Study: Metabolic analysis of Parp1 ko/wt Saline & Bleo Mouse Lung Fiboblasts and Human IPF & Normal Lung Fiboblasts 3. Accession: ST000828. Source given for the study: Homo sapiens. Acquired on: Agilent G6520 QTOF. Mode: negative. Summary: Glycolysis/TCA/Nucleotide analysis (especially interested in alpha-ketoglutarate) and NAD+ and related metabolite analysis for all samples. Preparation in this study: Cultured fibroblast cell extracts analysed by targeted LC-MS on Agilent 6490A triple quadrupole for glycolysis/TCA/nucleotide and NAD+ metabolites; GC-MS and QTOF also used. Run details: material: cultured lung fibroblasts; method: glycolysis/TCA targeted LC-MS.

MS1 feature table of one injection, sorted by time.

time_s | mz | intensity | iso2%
1437 | 968.001 | 1.0e3 | -
1437 | 176.982 | 7.3e2 | -
1437 | 306.855 | 6.5e2 | -
1437 | 248.044 | 6.1e2 | -
1438 | 119.135 | 1.4e3 | -
1438 | 857.973 | 1.0e3 | -
1438 | 1010.021 | 7.1e2 | -
1438 | 1007.991 | 6.8e2 | -
1438 | 325.015 | 6.3e2 | -
1439 | 856.975 | 7.7e2 | -
1440 | 984.001 | 1.1e3 | -
1440 | 241.216 | 8.7e2 | -
1440 | 313.907 | 7.0e2 | -
1441 | 234.921 | 1.3e3 | -
1441 | 827.984 | 1.0e3 | -
1441 | 982.302 | 8.7e2 | -
1441 | 1008.005 | 6.0e2 | -
1442 | 311.905 | 5.9e2 | -
1444 | 248.973 | 1.0e3 | -
1444 | 246.887 | 8.4e2 | -
1444 | 259.921 | 7.3e2 | -
1446 | 856.984 | 7.2e2 | -
1446 | 882.020 | 6.2e2 | -
1447 | 208.073 | 7.3e2 | -
1450 | 827.992 | 8.6e2 | -
1450 | 339.033 | 6.2e2 | -
1451 | 364.888 | 6.7e2 | -
1451 | 156.991 | 6.4e2 | -
1452 | 177.041 | 7.7e2 | -
1452 | 978.972 | 6.5e2 | -
1453 | 263.051 | 6.5e2 | -
1453 | 337.899 | 6.0e2 | -
1454 | 306.075 | 1.1e3 | -
1454 | 332.918 | 9.6e2 | -
1454 | 331.917 | 9.1e2 | -
1454 | 338.894 | 6.2e2 | -
1455 | 338.985 | 6.5e2 | -
1456 | 257.920 | 1.2e3 | -
1457 | 311.910 | 6.4e2 | -
1458 | 208.068 | 6.0e2 | -
